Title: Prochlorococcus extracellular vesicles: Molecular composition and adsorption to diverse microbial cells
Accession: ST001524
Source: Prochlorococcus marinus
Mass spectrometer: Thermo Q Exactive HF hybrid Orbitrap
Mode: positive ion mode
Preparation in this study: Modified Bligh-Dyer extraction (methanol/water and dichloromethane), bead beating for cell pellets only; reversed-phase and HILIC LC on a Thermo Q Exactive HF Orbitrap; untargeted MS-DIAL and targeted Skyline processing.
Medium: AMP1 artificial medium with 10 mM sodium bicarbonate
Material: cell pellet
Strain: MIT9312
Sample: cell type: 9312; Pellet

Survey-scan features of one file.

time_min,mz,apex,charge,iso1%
7.82,182.190,8.7e4,-,-
7.82,140.681,7.4e4,-,-
7.82,252.144,7.0e4,-,-
7.82,405.110,6.4e4,-,-
7.82,140.057,6.2e4,-,-
7.82,90.055,5.6e4,-,-
7.82,473.147,5.4e4,-,-
7.83,450.150,5.8e4,-,-
7.83,200.093,5.5e4,-,-
7.85,138.078,9.9e4,-,-
7.85,193.002,7.3e4,-,-
7.86,131.118,4.1e5,-,-
7.86,166.108,5.7e4,-,-
7.86,154.080,5.5e4,-,-
7.88,113.046,1.4e5,-,-
7.90,219.134,1.4e5,-,-
7.90,183.088,5.9e4,-,-
7.93,157.097,1.1e5,-,-
7.93,175.108,5.4e4,-,-
7.93,129.139,5.4e4,-,-
7.94,449.147,4.5e5,-,-
7.94,86.097,3.7e5,-,-
7.94,217.155,2.8e5,-,-
7.94,156.042,1.6e5,-,-
7.94,176.139,7.5e4,-,-
7.94,115.095,7.3e4,-,-
7.94,99.069,6.9e4,-,-
7.94,151.061,6.4e4,-,-
7.96,152.057,9.3e4,-,-
7.97,87.094,2.9e5,-,-
7.97,352.201,7.0e4,-,-
7.97,291.069,5.6e4,-,-
7.99,150.058,3.0e5,-,-
7.99,136.051,2.0e5,-,-
8.04,331.223,2.1e5,-,-
8.04,155.081,9.9e4,-,-
8.05,142.119,2.4e5,-,-
8.05,130.050,5.5e4,-,-
8.07,133.032,9.5e4,-,-
8.10,209.052,1.8e5,-,-
